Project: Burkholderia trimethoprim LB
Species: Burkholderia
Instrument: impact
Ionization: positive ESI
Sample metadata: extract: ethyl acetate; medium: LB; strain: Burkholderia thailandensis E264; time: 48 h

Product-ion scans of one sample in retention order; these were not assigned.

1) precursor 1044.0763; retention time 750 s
873.477(4), 706.390(7), 705.386(42), 702.880(5), 702.378(5), 440.173(6), 382.198(3), 365.190(9), 364.187(100), 305.174(20), 283.187(3), 282.184(14), 253.070(4), 221.079(3)

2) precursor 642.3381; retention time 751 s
365.191(6), 364.187(33), 342.206(3), 305.174(5), 303.146(2), 302.144(17), 301.199(2), 301.140(100), 300.231(3), 300.195(7), 253.070(5), 248.104(2), 221.080(4), 220.073(4)

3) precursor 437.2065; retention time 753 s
437.208(100), 307.138(73), 298.131(33), 297.064(30), 279.106(19), 279.053(26), 270.101(10), 261.043(33), 235.064(16), 222.991(14), 217.053(10), 204.980(18), 204.017(12), 195.012(23)

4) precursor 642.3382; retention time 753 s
381.124(3), 365.191(7), 364.188(29), 363.112(3), 305.174(5), 302.144(16), 301.141(100), 300.195(4), 297.064(3), 279.053(2), 253.071(5), 248.103(2), 221.080(4), 220.072(4)

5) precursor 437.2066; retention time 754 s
437.207(100), 307.137(63), 298.131(33), 297.063(27), 279.106(18), 279.053(34), 261.042(35), 253.074(13), 251.074(14), 235.063(12), 222.989(16), 217.053(14), 204.980(20), 195.011(24)

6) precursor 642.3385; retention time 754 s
381.121(4), 365.190(8), 364.187(31), 363.111(5), 305.173(5), 302.144(16), 301.140(100), 300.195(4), 297.063(4), 279.054(4), 261.043(3), 253.070(5), 221.080(3), 220.072(4)

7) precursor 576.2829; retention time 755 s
438.211(2), 437.709(7), 437.207(13), 307.137(2), 302.143(10), 301.140(100), 279.158(1), 279.106(2), 251.074(3), 242.069(1), 223.043(2), 195.012(1), 186.007(1), 149.022(2)

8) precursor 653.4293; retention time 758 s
343.209(7), 342.206(31), 314.239(2), 313.235(24), 312.231(100), 301.199(5), 300.195(29)

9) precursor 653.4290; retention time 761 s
343.209(6), 342.205(30), 314.236(2), 313.235(22), 312.231(100), 301.198(5), 300.195(27)

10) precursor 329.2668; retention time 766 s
329.268(100), 286.179(6), 198.090(5), 173.081(7), 172.075(6), 111.116(5), 97.101(5), 83.085(10), 75.043(14)

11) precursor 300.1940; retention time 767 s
300.195(100), 298.216(13), 212.105(4), 199.094(3), 198.090(10), 186.089(4), 184.075(8), 176.070(3), 174.088(6), 173.082(20), 172.075(12), 167.142(3), 144.079(7), 118.064(3)

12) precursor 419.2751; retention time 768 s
419.276(100), 293.135(3), 283.189(10), 282.184(29), 184.074(6)

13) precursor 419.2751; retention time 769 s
419.277(100), 333.167(3), 293.136(4), 283.188(10), 282.185(23), 198.093(2), 184.075(3), 171.063(3), 155.067(2), 142.059(3), 127.036(3), 112.048(2)

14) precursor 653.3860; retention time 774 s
653.388(100), 595.382(4), 376.254(3), 375.250(15)

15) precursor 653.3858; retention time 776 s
653.385(100), 595.382(5), 376.256(5), 375.250(25)

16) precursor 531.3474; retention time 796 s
531.351(100), 473.344(19)

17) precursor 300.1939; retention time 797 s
300.194(100), 298.215(10), 212.105(5), 198.090(11), 187.074(6), 186.089(4), 184.074(6), 176.069(7), 174.088(6), 173.082(20), 172.074(10), 144.079(7), 118.064(3)

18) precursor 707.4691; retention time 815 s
367.235(2), 366.232(19), 365.229(100), 334.206(6), 333.203(34)

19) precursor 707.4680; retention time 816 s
367.235(2), 366.233(19), 365.230(100), 334.207(6), 333.203(32)

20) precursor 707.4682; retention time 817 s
367.234(2), 366.233(21), 365.229(100), 334.207(6), 333.203(33)

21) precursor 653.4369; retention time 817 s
375.176(2), 366.233(22), 365.229(100), 334.208(6), 333.203(34)

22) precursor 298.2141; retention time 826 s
298.217(80), 212.108(24), 202.086(32), 198.092(76), 184.076(35), 173.083(100), 172.075(61), 144.079(30)

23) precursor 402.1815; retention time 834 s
402.184(54), 301.199(24), 300.196(100), 198.091(10), 176.071(5), 174.090(4), 173.082(6)

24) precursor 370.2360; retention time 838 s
370.236(80), 329.231(22), 328.227(100), 315.215(7), 314.211(43), 300.197(16), 212.107(5), 198.090(9), 186.090(6), 176.071(9), 174.089(6), 173.082(14), 172.075(7), 160.074(4)

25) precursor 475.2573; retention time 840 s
341.195(7), 340.190(32), 300.189(2), 299.184(18), 298.180(100), 210.090(4), 200.070(5), 196.074(5), 184.076(2), 174.054(15)

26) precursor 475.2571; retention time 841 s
341.192(5), 340.190(25), 299.183(22), 298.180(100), 281.177(2), 210.091(5), 201.076(2), 200.070(8), 196.074(5), 184.074(3), 175.057(2), 174.054(14), 158.061(2)

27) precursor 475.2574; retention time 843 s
341.194(9), 340.189(40), 299.183(18), 298.180(100), 210.089(5), 200.070(10), 196.075(5), 174.054(12)

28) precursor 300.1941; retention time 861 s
300.195(100), 298.214(9), 298.180(7), 212.106(7), 198.091(14), 186.089(7), 184.075(8), 174.088(9), 173.082(21), 172.074(9), 144.080(9)

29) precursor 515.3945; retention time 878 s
515.395(34), 405.251(4), 387.241(17), 351.260(10), 350.758(41), 350.257(100), 331.215(9), 313.205(13), 295.193(16), 240.148(7), 231.142(33), 223.048(24), 131.001(14), 112.027(27)

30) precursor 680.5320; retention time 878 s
516.900(2), 516.399(6), 515.897(19), 515.396(28), 387.241(2), 359.263(2), 354.269(16), 353.266(100), 351.761(1), 351.261(7), 350.759(29), 350.257(65), 240.147(1), 231.142(11)

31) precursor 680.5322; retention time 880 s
516.900(2), 516.398(7), 515.897(19), 515.395(31), 387.241(2), 359.263(2), 354.269(16), 353.265(100), 352.254(1), 351.762(2), 351.260(7), 350.759(29), 350.257(68), 231.142(12)

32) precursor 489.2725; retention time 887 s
341.194(9), 340.190(36), 299.182(19), 298.179(100), 210.092(4), 200.069(6), 196.073(3), 174.054(13)

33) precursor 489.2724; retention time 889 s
341.193(11), 340.190(37), 299.183(21), 298.180(100), 210.090(4), 200.069(5), 196.076(3), 174.054(14)

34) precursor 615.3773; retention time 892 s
615.380(3), 302.203(2), 301.198(19), 300.195(100), 286.179(2), 284.201(4), 192.065(11), 175.058(1), 174.054(13), 146.059(9)

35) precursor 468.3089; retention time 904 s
468.309(33), 436.245(3), 301.198(19), 300.195(100), 282.185(3), 228.101(4), 200.069(5), 198.091(5), 186.090(8), 184.074(3), 176.070(4), 174.090(4), 173.082(12), 172.074(8)

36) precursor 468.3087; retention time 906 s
468.311(33), 301.199(18), 300.195(100), 282.185(3), 242.117(3), 228.101(5), 200.070(5), 198.092(4), 186.091(8), 176.070(5), 174.089(4), 173.083(13), 172.075(7), 160.075(3)

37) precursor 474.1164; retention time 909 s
474.117(20), 472.119(11), 302.201(3), 301.198(24), 300.195(100), 216.102(2), 199.097(2), 198.090(5), 186.090(2), 176.070(3), 174.089(4), 173.083(5), 172.074(3), 144.080(2)

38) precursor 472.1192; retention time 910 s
472.120(20), 301.198(15), 300.195(100), 216.100(2), 212.107(2), 202.085(2), 199.096(2), 198.090(6), 186.090(2), 176.069(4), 174.089(2), 173.082(6), 172.075(3), 160.075(2)

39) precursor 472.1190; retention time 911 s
472.120(16), 301.198(15), 300.195(100), 216.100(1), 212.106(2), 202.086(1), 199.098(2), 198.090(6), 186.091(2), 176.069(4), 174.089(3), 173.082(5), 172.075(2), 160.075(3)

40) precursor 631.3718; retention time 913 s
631.374(12), 302.203(2), 301.199(21), 300.195(100), 272.164(1), 184.074(1)

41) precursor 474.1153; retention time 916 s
474.117(19), 472.120(13), 301.198(17), 300.195(100), 198.091(5), 176.069(6), 173.083(4)

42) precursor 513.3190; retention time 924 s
513.320(14), 317.247(6), 263.129(5), 237.112(12), 198.084(9), 197.080(100), 181.086(6), 121.101(6), 95.084(7), 81.069(7)

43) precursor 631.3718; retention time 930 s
631.374(13), 302.201(2), 301.199(20), 300.196(100), 146.059(2), 117.090(3)

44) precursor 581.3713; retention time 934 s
301.199(9), 300.195(45), 298.180(6), 284.196(22), 283.191(92), 282.184(100), 226.121(7), 214.085(8), 213.110(9), 212.106(52), 198.090(5), 197.082(5), 186.091(6), 173.082(10)

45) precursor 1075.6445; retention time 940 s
1075.646(2), 810.979(2), 810.477(5), 809.977(8), 809.474(6), 551.325(6), 550.322(33), 549.318(100), 546.811(1), 546.310(2), 506.333(6), 505.329(24), 168.145(1), 167.143(7)

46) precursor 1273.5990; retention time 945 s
1273.604(47), 639.312(7), 638.308(35), 637.305(100), 582.246(4), 581.241(14)

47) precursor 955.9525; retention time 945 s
640.316(1), 639.312(7), 638.309(35), 637.305(100), 583.250(2), 582.246(9), 581.243(28), 525.180(4), 393.088(2)

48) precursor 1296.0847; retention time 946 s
1296.086(40), 1294.089(6), 1293.585(10), 1293.080(8), 1292.578(5), 978.941(5), 978.438(14), 977.937(20), 977.435(19), 661.293(8), 660.289(36), 659.789(3), 659.286(100), 637.305(4)

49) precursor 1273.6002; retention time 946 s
1273.603(60), 639.311(6), 638.308(35), 637.304(100), 582.244(4), 581.242(16)

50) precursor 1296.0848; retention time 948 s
1296.086(41), 1294.085(3), 1293.582(3), 1293.086(3), 978.942(6), 978.439(12), 977.937(23), 977.435(20), 662.294(2), 661.292(7), 660.290(35), 659.789(3), 659.286(100), 637.309(2)

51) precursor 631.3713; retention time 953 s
631.373(17), 315.177(2), 314.175(3), 302.210(4), 301.198(22), 300.195(100), 284.199(5), 188.069(2), 184.075(2), 176.069(3), 158.057(2), 146.059(10), 132.044(2), 94.064(4)

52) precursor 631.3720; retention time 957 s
631.372(37), 314.173(3), 302.208(4), 301.198(21), 300.195(100), 284.199(8), 188.070(3), 176.069(4), 158.058(3), 146.059(17), 138.066(3), 132.043(3), 94.064(4)

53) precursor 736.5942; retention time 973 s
558.946(1), 558.446(4), 557.944(12), 557.442(15), 383.304(2), 382.301(18), 381.297(100), 379.293(4), 378.790(14), 378.289(28), 245.158(3)

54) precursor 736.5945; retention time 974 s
558.948(1), 558.445(5), 557.945(12), 557.442(16), 383.302(2), 382.300(18), 381.297(100), 379.292(4), 378.791(13), 378.289(31), 245.158(4)

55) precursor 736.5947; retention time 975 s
558.948(1), 558.446(5), 557.945(12), 557.443(16), 383.304(1), 382.300(18), 381.297(100), 379.291(4), 378.790(14), 378.289(26), 245.157(3)

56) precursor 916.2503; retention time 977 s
737.600(2), 737.098(5), 736.598(4), 559.444(2), 558.948(3), 558.446(13), 557.944(37), 557.443(54), 380.286(3), 379.292(12), 378.790(43), 378.289(100)

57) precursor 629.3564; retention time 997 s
629.358(24), 301.199(19), 300.195(100), 298.180(8), 297.172(5), 273.168(7), 272.163(25)

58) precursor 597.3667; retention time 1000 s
597.367(6), 302.203(2), 301.198(20), 300.195(100), 299.163(27), 284.163(2), 280.169(3), 256.169(10), 188.068(3), 187.062(10), 186.090(2), 176.070(3), 173.082(2), 158.059(2)

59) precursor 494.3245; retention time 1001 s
494.326(48), 301.198(20), 300.195(100), 284.200(5), 214.085(5), 200.068(5), 198.091(4), 186.090(12), 174.092(6), 173.082(15), 172.074(9)

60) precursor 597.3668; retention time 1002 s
597.368(6), 302.201(2), 301.198(17), 300.195(100), 299.163(29), 298.178(2), 280.169(4), 257.173(2), 256.169(8), 214.085(2), 188.068(2), 187.062(10), 176.069(3), 155.106(2)

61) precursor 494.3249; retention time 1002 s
494.325(41), 301.199(20), 300.195(100), 284.200(4), 242.116(5), 228.100(5), 200.070(7), 198.090(4), 187.094(4), 186.090(6), 176.069(4), 174.089(5), 173.082(12), 172.075(7)

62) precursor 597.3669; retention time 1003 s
597.367(6), 301.198(19), 300.194(100), 299.185(12), 299.163(17), 298.179(2), 282.183(2), 280.169(3), 257.172(2), 256.168(9), 214.084(2), 188.067(3), 187.061(9), 176.069(3)

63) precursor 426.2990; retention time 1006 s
426.299(16), 301.199(16), 300.195(100), 286.181(3), 186.091(2), 176.070(4), 174.090(3), 173.084(3), 172.076(2), 160.075(2)

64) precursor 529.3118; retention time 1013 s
529.313(100), 347.147(10), 226.086(8), 217.046(9), 198.090(16), 167.142(7), 83.085(5)

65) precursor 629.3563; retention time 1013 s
629.358(16), 314.174(11), 301.199(16), 300.196(100), 299.186(25), 298.179(29), 286.180(32), 272.165(30), 256.169(27), 230.080(24), 189.076(11), 188.070(39), 187.061(19), 184.075(21)

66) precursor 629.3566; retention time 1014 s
300.195(100), 299.187(46), 298.179(43), 286.179(53), 272.164(33), 256.169(41), 254.152(18), 230.080(44), 202.085(21), 188.069(80), 187.062(42), 184.074(30), 173.082(21), 170.059(18)

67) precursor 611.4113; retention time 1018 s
611.414(34), 597.369(12), 465.355(4), 314.172(3), 300.195(100), 299.187(9), 267.191(6), 256.169(6), 239.162(4), 187.061(7)

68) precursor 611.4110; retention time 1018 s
611.412(43), 597.369(13), 301.201(4), 300.195(100), 299.187(6), 267.192(9), 256.168(6), 187.060(8)

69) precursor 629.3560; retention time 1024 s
629.360(15), 315.212(7), 314.210(26), 301.197(19), 300.195(100), 299.188(7), 298.179(10), 286.179(31), 284.162(5), 272.164(5), 187.062(6), 146.059(6)

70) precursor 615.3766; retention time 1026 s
598.370(6), 597.366(12), 302.210(14), 301.198(16), 300.195(100), 299.188(8), 256.169(6), 188.070(7), 187.062(8), 176.071(3), 146.060(4)

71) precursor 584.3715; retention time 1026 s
584.373(7), 301.199(20), 300.196(100), 105.033(15)

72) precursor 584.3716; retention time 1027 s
584.374(5), 302.202(2), 301.200(17), 300.196(100), 284.201(2), 173.083(2), 105.033(21)

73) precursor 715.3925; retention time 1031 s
612.356(4), 597.364(2), 596.361(7), 416.205(3), 301.199(20), 300.195(100), 299.185(3), 298.179(12), 297.172(2), 271.155(2), 270.148(7), 254.153(5), 184.075(3), 172.075(3)

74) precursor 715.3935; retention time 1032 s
612.356(4), 597.362(2), 596.361(6), 416.205(3), 301.199(19), 300.195(100), 299.184(3), 298.179(12), 297.171(3), 270.148(6), 254.153(4), 198.090(2), 184.074(3), 172.075(2)

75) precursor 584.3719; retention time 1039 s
584.372(17), 302.203(1), 301.199(21), 300.195(100), 228.204(2), 227.199(2), 210.194(2), 209.189(2), 173.083(2), 112.046(2), 111.043(8), 106.035(2), 105.032(33), 83.049(2)

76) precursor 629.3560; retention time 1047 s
629.358(15), 314.211(21), 301.198(19), 300.195(100), 299.187(33), 298.180(27), 272.164(22), 256.169(26), 230.080(28), 202.086(15), 188.070(62), 187.062(27), 184.075(21), 173.083(15)

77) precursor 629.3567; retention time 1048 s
629.359(15), 315.182(13), 314.210(21), 301.198(19), 300.194(100), 299.186(28), 298.180(33), 272.163(16), 256.169(28), 230.080(29), 202.086(14), 188.070(56), 187.062(24), 184.075(18)

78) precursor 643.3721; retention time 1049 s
596.360(4), 344.185(4), 302.203(2), 301.199(20), 300.195(100), 299.183(3), 298.180(12), 297.172(5), 271.154(2), 270.148(5), 254.153(3), 212.069(3), 200.069(2), 184.075(4)

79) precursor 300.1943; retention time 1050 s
300.195(100), 198.090(10), 184.075(4), 174.089(5), 173.082(13), 172.075(12)

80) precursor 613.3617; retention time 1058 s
613.362(80), 462.336(14), 437.325(9), 436.321(21), 366.242(7), 322.216(9), 300.195(20), 299.183(21), 298.179(100), 289.251(9), 282.185(7), 189.078(19), 173.083(37), 172.075(15)

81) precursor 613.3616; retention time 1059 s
613.362(73), 462.336(14), 437.324(6), 436.321(24), 354.206(6), 322.215(7), 300.194(13), 299.183(20), 298.179(100), 289.252(9), 198.090(6), 189.078(16), 173.083(38), 172.075(13)

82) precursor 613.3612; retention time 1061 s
613.362(76), 462.335(14), 437.323(9), 436.320(26), 366.243(7), 354.205(8), 300.194(14), 299.182(20), 298.179(100), 289.251(9), 189.077(18), 174.087(7), 173.082(40), 172.075(14)

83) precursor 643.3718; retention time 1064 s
596.359(3), 344.186(3), 328.227(3), 301.198(22), 300.195(100), 299.184(3), 298.179(11), 297.171(4), 270.147(4), 254.153(4), 212.070(4), 200.069(2), 184.074(4), 172.075(2)

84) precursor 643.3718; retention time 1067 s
643.378(6), 344.184(7), 328.225(5), 301.198(16), 300.195(100), 298.180(12), 297.171(5), 270.149(7), 246.075(6), 243.159(7), 187.063(11), 184.076(6), 159.067(5), 144.044(6)

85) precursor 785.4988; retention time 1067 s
785.504(100), 639.447(7), 559.310(7), 494.390(5), 493.386(22), 413.261(11), 394.303(5), 393.297(22), 333.116(6), 315.105(39), 300.194(5), 267.193(10)

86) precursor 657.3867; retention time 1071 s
597.361(2), 596.359(5), 358.200(3), 302.201(2), 301.198(20), 300.194(100), 299.183(3), 298.179(13), 297.171(5), 270.148(5), 254.153(2), 212.069(4), 185.082(2), 184.074(4)

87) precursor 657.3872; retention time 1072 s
597.363(2), 596.359(4), 358.200(3), 302.201(2), 301.198(19), 300.195(100), 299.182(3), 298.179(15), 297.171(6), 270.148(5), 254.152(3), 212.069(5), 185.081(2), 184.074(4)

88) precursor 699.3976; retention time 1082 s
699.399(15), 553.342(5), 401.218(4), 301.198(20), 300.195(100), 298.180(12), 282.185(9), 257.173(6), 256.169(27), 255.160(5), 254.153(8), 200.069(4), 170.059(11), 87.043(5)

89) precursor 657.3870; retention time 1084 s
597.363(2), 596.361(4), 358.203(3), 314.212(2), 301.199(19), 300.196(100), 299.184(3), 298.180(13), 297.172(5), 270.149(5), 254.155(2), 212.070(6), 185.082(2), 184.075(5)

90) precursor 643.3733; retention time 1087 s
643.372(7), 344.185(7), 328.227(10), 301.199(18), 300.196(100), 298.179(17), 282.185(20), 246.076(18), 243.161(9), 187.062(24), 184.075(7), 176.070(10), 159.067(14), 144.043(11)

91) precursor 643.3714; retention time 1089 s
344.185(9), 301.198(21), 300.195(100), 298.180(19), 282.184(19), 270.149(7), 246.075(24), 243.161(10), 188.068(8), 187.061(26), 176.070(8), 172.075(8), 159.067(14), 144.043(13)
